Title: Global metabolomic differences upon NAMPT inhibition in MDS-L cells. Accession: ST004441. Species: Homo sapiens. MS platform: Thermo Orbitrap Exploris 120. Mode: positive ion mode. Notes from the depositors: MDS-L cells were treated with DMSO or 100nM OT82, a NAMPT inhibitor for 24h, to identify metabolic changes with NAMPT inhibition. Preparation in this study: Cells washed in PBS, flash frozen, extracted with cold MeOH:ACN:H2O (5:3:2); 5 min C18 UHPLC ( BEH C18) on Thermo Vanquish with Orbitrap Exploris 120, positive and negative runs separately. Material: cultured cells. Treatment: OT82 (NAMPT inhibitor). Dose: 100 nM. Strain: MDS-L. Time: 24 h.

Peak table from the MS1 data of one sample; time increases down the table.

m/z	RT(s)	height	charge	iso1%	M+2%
620.073	105	8.1e4	-	-	-
192.138	105	7.9e4	-	-	-
270.518	105	7.2e4	-	-	-
324.420	105	6.9e4	-	-	-
317.714	105	6.2e4	-	-	-
158.081	105	5.7e4	-	-	-
623.820	105	5.5e4	-	-	-
290.189	105	4.7e4	-	-	-
94.546	105	3.0e4	-	-	-
314.092	105	2.9e5	-	-	-
708.368	105	1.8e5	-	-	-
708.225	105	1.5e5	-	-	-
826.262	105	1.4e5	-	-	-
708.655	105	1.4e5	-	-	-
304.865	105	6.1e4	-	-	-
101.060	105	5.4e4	-	-	-
362.226	105	4.8e4	-	-	-
293.191	105	3.7e4	-	-	-
304.892	105	2.9e4	-	-	-
149.956	105	4.0e5	-	-	-
290.591	105	3.3e5	-	-	-
290.791	105	2.2e5	-	-	-
347.427	105	2.1e5	-	-	-
336.720	105	9.0e4	-	-	-
146.118	105	8.7e4	-	-	-
227.983	105	8.1e4	-	-	-
404.263	105	6.2e4	-	-	-
270.910	105	4.3e4	-	-	-
197.993	105	3.5e4	-	-	-
91.009	105	2.9e4	-	-	-
282.910	105	2.6e4	-	-	-
292.192	106	4.3e5	-	-	-
292.443	106	2.7e5	-	-	-
362.987	106	2.2e5	-	-	-
256.175	106	2.0e5	-	-	-
363.238	106	1.9e5	-	-	-
101.509	106	1.8e5	-	-	-
176.074	106	1.8e5	-	-	-
347.226	106	1.8e5	-	-	-
336.887	106	1.7e5	-	-	-
347.628	106	1.2e5	-	-	-
389.588	106	1.0e5	-	-	-
289.523	106	1.0e5	-	-	-
441.788	106	1.0e5	-	-	-
133.975	106	6.9e4	-	-	-
178.991	106	5.6e4	-	-	-
384.083	106	5.5e4	-	-	-
261.144	106	1.4e5	-	-	-
144.066	106	1.2e5	-	-	-
90.009	106	1.1e5	-	-	-
157.989	106	1.1e5	-	-	-
319.600	106	9.3e4	-	-	-
275.110	106	8.9e4	-	-	-
213.076	106	6.1e4	-	-	-
173.030	106	4.1e4	-	-	-
123.040	106	3.4e4	-	-	-
328.203	106	1.4e5	-	-	-
391.746	106	1.3e5	-	-	-
319.399	106	1.0e5	-	-	-
355.892	106	9.5e4	-	-	-
115.076	106	9.1e4	-	-	-
365.194	106	4.6e4	-	-	-
441.189	106	4.4e4	-	-	-
91.039	106	3.8e4	-	-	-
317.196	106	3.5e4	-	-	-
305.157	106	4.5e5	-	-	-
283.175	106	3.9e5	-	-	-
300.202	106	3.5e5	2	45	-
320.700	106	2.8e5	-	-	-
320.951	106	2.3e5	-	-	-
100.014	106	1.7e5	-	-	-
80.050	106	1.7e5	-	-	-
111.039	106	1.3e5	-	-	-
195.993	106	1.2e5	-	-	-
313.598	106	9.6e4	-	-	-
109.515	106	6.0e4	-	-	-
185.081	106	5.8e4	-	-	-
114.017	106	5.6e4	-	-	-
102.536	106	5.5e4	-	-	-
148.958	106	5.0e4	-	-	-
342.875	107	1.5e5	-	-	-
180.102	107	1.2e5	-	-	-
114.074	107	1.2e5	-	-	-
158.096	107	1.1e5	-	-	-
99.081	107	1.0e5	-	-	-
139.988	107	9.0e4	-	-	-
272.233	107	6.6e4	-	-	-
112.967	107	5.4e4	-	-	-
171.099	107	4.3e4	-	-	-
157.084	107	3.5e5	-	-	-
316.212	107	3.2e5	-	-	-
349.183	107	2.8e5	-	-	-
332.872	107	2.8e5	-	-	-
327.201	107	2.1e5	-	-	-
158.986	107	1.1e5	-	-	-
170.469	107	7.7e4	-	-	-
952.522	107	3.9e5	-	-	-
659.980	107	3.4e5	-	-	-
393.210	107	2.7e5	-	-	-
779.976	107	2.1e5	-	-	-
711.937	107	1.9e5	-	-	-
371.228	107	1.9e5	-	-	-
952.969	107	1.6e5	-	-	-
246.170	107	1.4e5	-	-	-
135.102	107	1.3e5	-	-	-
245.186	107	8.4e4	-	-	-
183.099	107	7.7e4	-	-	-
779.337	107	4.8e5	-	-	-
659.826	107	4.6e5	-	-	-
714.477	107	4.4e5	3	155	-
659.748	107	4.4e5	-	-	-
659.672	107	4.0e5	-	-	-
779.884	107	3.8e5	-	-	-
952.411	107	3.6e5	-	-	-
952.745	107	2.8e5	-	-	-
952.856	107	2.4e5	-	-	-
659.594	107	2.3e5	-	-	-
845.085	107	2.1e5	-	-	-
845.298	107	1.9e5	-	-	-
739.699	107	1.7e5	-	-	-
225.110	107	1.7e5	-	-	-
660.057	107	1.7e5	-	-	-
789.146	107	1.4e5	-	-	-
109.023	107	8.3e4	-	-	-
932.942	108	4.1e5	-	-	-
714.977	108	4.0e5	-	-	-
857.270	108	3.9e5	-	-	-
933.001	108	3.8e5	-	-	-
437.236	108	3.0e5	-	-	-
932.884	108	2.9e5	-	-	-
357.214	108	2.4e5	-	-	-
933.060	108	2.3e5	-	-	-
714.393	108	2.3e5	-	-	-
933.176	108	2.2e5	-	-	-
520.333	108	4.3e5	-	-	-
739.511	108	1.7e5	-	-	-
893.599	108	3.6e5	-	-	-
829.774	108	2.9e5	-	-	-
829.916	108	2.0e5	-	-	-
757.202	109	2.3e5	-	-	-
774.588	109	3.0e5	-	-	-
893.907	109	2.9e5	-	-	-
893.755	109	4.1e5	-	-	-
893.525	109	3.5e5	-	-	-
757.254	109	3.3e5	-	-	-
829.841	109	3.1e5	2	70	-
929.528	109	2.1e5	-	-	-
112.519	109	1.8e5	-	-	-
857.030	109	4.2e5	-	-	-
757.402	109	2.3e5	-	-	-
210.110	110	3.2e5	-	-	-
753.132	110	2.4e5	-	-	-
860.901	110	2.2e5	-	-	-
385.220	110	3.2e5	-	-	-
363.238	110	3.1e5	-	-	-
213.142	110	4.2e5	-	-	-
110.522	110	2.1e5	-	-	-
174.185	110	2.0e5	-	-	-
111.117	110	2.0e5	-	-	-
111.039	110	1.8e5	-	-	-
144.066	110	1.2e5	-	-	-
94.045	111	3.7e5	-	-	-
132.102	111	1.5e5	-	-	-
303.058	111	1.1e5	-	-	-
102.055	111	1.1e5	-	-	-
73.065	111	2.8e5	-	-	-
99.014	111	2.2e5	-	-	-
170.096	111	1.9e5	-	-	-
169.086	111	1.5e5	-	-	-
257.168	111	1.4e5	-	-	-
99.531	111	1.3e5	-	-	-
124.039	111	1.1e5	-	-	-
240.181	111	3.5e5	-	-	-
245.136	111	2.4e5	-	-	-
325.126	111	1.2e5	-	-	-
101.011	111	7.4e4	-	-	-
91.006	111	1.5e5	-	-	-
321.131	111	1.4e5	-	-	-
200.972	111	1.2e5	-	-	-
116.071	111	1.1e5	-	-	-
355.064	112	2.6e5	-	-	-
361.222	112	2.4e5	-	-	-
209.115	112	2.0e5	-	-	-
194.115	112	1.7e5	-	-	-
119.528	112	1.7e5	-	-	-
120.026	112	1.5e5	-	-	-
90.008	112	1.3e5	-	-	-
126.055	112	1.2e5	-	-	-
181.988	112	8.4e4	-	-	-
187.126	112	7.7e4	-	-	-
110.522	112	3.2e5	-	-	-
271.115	112	1.5e5	-	-	-
265.105	112	1.3e5	-	-	-
441.246	112	1.0e5	-	-	-
172.133	112	1.0e5	-	-	-
161.970	112	6.8e4	-	-	-
209.154	112	6.7e4	-	-	-
491.288	112	2.3e5	2	52	-
375.099	112	1.4e5	-	-	-
98.984	112	1.3e5	-	-	-
330.163	112	1.2e5	-	-	-
160.043	112	8.4e4	-	-	-
143.034	112	7.6e4	-	-	-
235.094	112	7.4e4	-	-	-
113.096	112	5.8e4	-	-	-
186.222	113	4.5e5	-	-	-
99.014	113	2.5e5	-	-	-
101.509	113	1.9e5	-	-	-
91.009	113	7.9e4	-	-	-
213.112	113	7.0e4	-	-	-
251.185	113	2.8e5	-	-	-
426.218	113	2.5e5	-	-	-
360.751	113	1.8e5	2	44	-
385.147	113	1.2e5	-	-	-
496.340	113	9.1e4	-	-	-
111.969	113	6.5e4	-	-	-
127.112	113	3.3e5	-	-	-
311.146	113	1.1e5	-	-	-
153.993	113	7.7e4	-	-	-
113.519	113	7.3e4	-	-	-
171.101	113	6.1e4	-	-	-
429.173	113	3.1e5	-	-	-
185.983	113	8.5e4	-	-	-
271.151	113	8.0e4	-	-	-
81.070	113	8.0e4	-	-	-
69.070	113	6.0e4	-	-	-
236.957	113	5.4e4	-	-	-
91.505	114	3.7e5	-	-	-
198.149	114	3.1e5	-	-	-
108.518	114	2.2e5	-	-	-
238.141	114	1.8e5	-	-	-
253.177	114	1.8e5	-	-	-
203.085	114	1.3e5	-	-	-
187.096	114	9.4e4	-	-	-
121.023	114	7.6e4	-	-	-
120.526	114	7.4e4	-	-	-
78.999	114	7.2e4	-	-	-
102.509	114	5.6e4	-	-	-
181.996	114	4.4e4	-	-	-
112.520	114	4.3e5	-	-	-
262.238	114	3.3e5	-	-	-
117.960	114	3.0e5	-	-	-
203.081	114	1.7e5	-	-	-
97.065	114	1.6e5	-	-	-
216.159	114	1.5e5	-	-	-
77.999	114	1.4e5	-	-	-
133.975	114	1.3e5	-	-	-
178.991	114	9.6e4	-	-	-
277.105	114	8.0e4	-	-	-
177.164	114	7.6e4	-	-	-
357.152	114	6.1e4	-	-	-
227.164	114	6.0e4	-	-	-
259.154	114	5.7e4	-	-	-
155.993	114	5.6e4	-	-	-
112.024	114	4.7e4	-	-	-
456.126	114	4.2e5	1	18	-
158.986	114	3.5e5	-	-	-
334.186	114	2.0e5	-	-	-
299.149	114	1.7e5	-	-	-
362.217	114	1.2e5	-	-	-
158.190	114	1.0e5	-	-	-
101.012	114	9.3e4	-	-	-
313.162	114	8.7e4	-	-	-
337.162	114	7.4e4	-	-	-
281.136	114	6.7e4	-	-	-
87.004	114	6.5e4	-	-	-
143.981	114	5.6e4	-	-	-
178.086	114	5.4e4	-	-	-
260.222	114	2.7e5	-	-	-
267.156	114	1.9e5	-	-	-
343.174	114	6.0e4	-	-	-
74.060	114	5.7e4	-	-	-
241.144	114	5.2e4	-	-	-
90.055	114	4.3e4	-	-	-
229.141	115	3.2e5	-	-	-
114.017	115	1.9e5	-	-	-
345.227	115	1.4e5	-	-	-
90.008	115	1.3e5	-	-	-
199.169	115	1.0e5	-	-	-
309.131	115	8.2e4	-	-	-
140.041	115	6.6e4	-	-	-
140.962	115	5.5e4	-	-	-
239.162	115	5.3e4	-	-	-
362.225	115	5.0e4	-	-	-
239.089	115	1.6e5	-	-	-
405.239	115	1.0e5	-	-	-
274.165	115	9.7e4	-	-	-
302.196	115	8.1e4	-	-	-
154.967	115	6.7e4	-	-	-
383.168	115	5.7e4	-	-	-
279.120	115	1.9e5	-	-	-
143.959	115	9.3e4	-	-	-
880.315	115	5.9e4	-	-	-
207.099	115	5.8e4	-	-	-
266.173	115	5.7e4	-	-	-
274.201	115	3.7e4	-	-	-
120.089	115	3.5e4	-	-	-
425.177	116	3.9e5	1	32	-
331.209	116	1.9e5	-	-	-
359.327	116	1.4e5	-	-	-
140.996	116	1.3e5	-	-	-
309.227	116	1.1e5	-	-	-
167.107	116	8.9e4	-	-	-
123.081	116	5.9e4	-	-	-
307.115	116	4.9e4	-	-	-
337.126	116	4.3e4	-	-	-
225.149	116	4.3e4	-	-	-
176.954	116	3.8e4	-	-	-
172.956	116	2.0e5	-	-	-
279.156	116	1.7e5	-	-	-
174.957	116	1.6e5	-	-	-
251.125	116	1.3e5	-	-	-
233.605	116	1.3e5	-	-	-
293.136	116	1.1e5	-	-	-
269.139	116	1.0e5	-	-	-
879.116	116	1.0e5	-	-	-
730.099	116	7.8e4	3	80	-
177.127	116	6.7e4	-	-	-
167.055	116	6.4e4	-	-	-
371.241	116	6.3e4	-	-	-
195.102	116	3.9e4	-	-	-
100.039	116	3.8e4	-	-	-
875.917	116	4.3e5	1	26	-
145.122	116	4.2e5	-	-	-
99.014	116	3.0e5	-	-	-
544.340	116	2.1e5	-	-	-
199.094	116	1.4e5	-	-	-
257.136	116	1.2e5	-	-	-
879.518	116	9.0e4	1	60	-
153.091	116	7.2e4	-	-	-
160.984	116	6.3e4	-	-	-
69.994	116	5.5e4	-	-	-
157.994	116	4.7e4	-	-	-
140.991	116	3.6e4	-	-	-
411.304	116	3.5e4	-	-	-
158.081	116	3.3e4	-	-	-
212.164	116	3.7e5	-	-	-
876.719	116	2.2e5	-	-	-
353.157	116	2.0e5	-	-	-
252.157	116	1.9e5	-	-	-
882.516	116	1.1e5	-	-	-
107.070	116	1.1e5	-	-	-
128.904	116	8.7e4	-	-	-
207.159	116	8.6e4	-	-	-
133.530	116	7.0e4	-	-	-
164.136	116	6.0e4	-	-	-
101.096	116	5.6e4	-	-	-
89.060	116	5.4e4	-	-	-
348.202	116	5.1e4	-	-	-
290.196	116	5.0e4	-	-	-
354.932	116	4.7e4	-	-	-
110.060	116	3.6e4	-	-	-
251.162	117	4.8e5	-	-	-
876.519	117	3.6e5	-	-	-
119.014	117	2.7e5	-	-	-
131.974	117	2.3e5	-	-	-
367.209	117	2.2e5	-	-	-
557.221	117	1.4e5	-	-	-
211.169	117	1.3e5	-	-	-
327.217	117	1.2e5	-	-	-
730.266	117	7.9e4	-	-	-
552.266	117	6.5e4	-	-	-
291.120	117	6.3e4	-	-	-
176.952	117	5.9e4	-	-	-
223.131	117	5.7e4	-	-	-
142.991	117	5.6e4	-	-	-
209.117	117	5.5e4	-	-	-
879.718	117	5.1e4	-	-	-
142.123	117	4.2e4	-	-	-
193.159	117	4.0e4	-	-	-
221.154	117	3.5e4	-	-	-
601.247	117	4.6e5	1	25	-
186.981	117	3.7e5	-	-	-
141.983	117	3.1e5	-	-	-
195.993	117	2.7e5	-	-	-
89.008	117	2.6e5	-	-	-
875.717	117	2.3e5	-	-	-
522.356	117	1.9e5	-	-	-
165.991	117	1.6e5	-	-	-
303.120	117	1.5e5	-	-	-
140.068	117	1.3e5	-	-	-
167.986	117	6.5e4	-	-	-
545.343	117	6.5e4	-	-	-
349.259	117	6.3e4	-	-	-
188.979	117	5.7e4	-	-	-
215.983	117	5.0e4	-	-	-
242.175	117	4.1e4	-	-	-
349.199	117	3.6e4	-	-	-
233.078	117	2.8e5	-	-	-
698.390	117	1.3e5	-	-	-
882.315	117	1.1e5	-	-	-
68.993	117	1.0e5	-	-	-
401.761	117	8.8e4	-	-	-
365.157	117	8.2e4	-	-	-
239.126	117	7.2e4	-	-	-
264.157	117	6.6e4	-	-	-
143.107	117	6.4e4	-	-	-
185.989	117	6.0e4	-	-	-
466.329	117	5.3e4	-	-	-
239.164	117	5.2e4	-	-	-
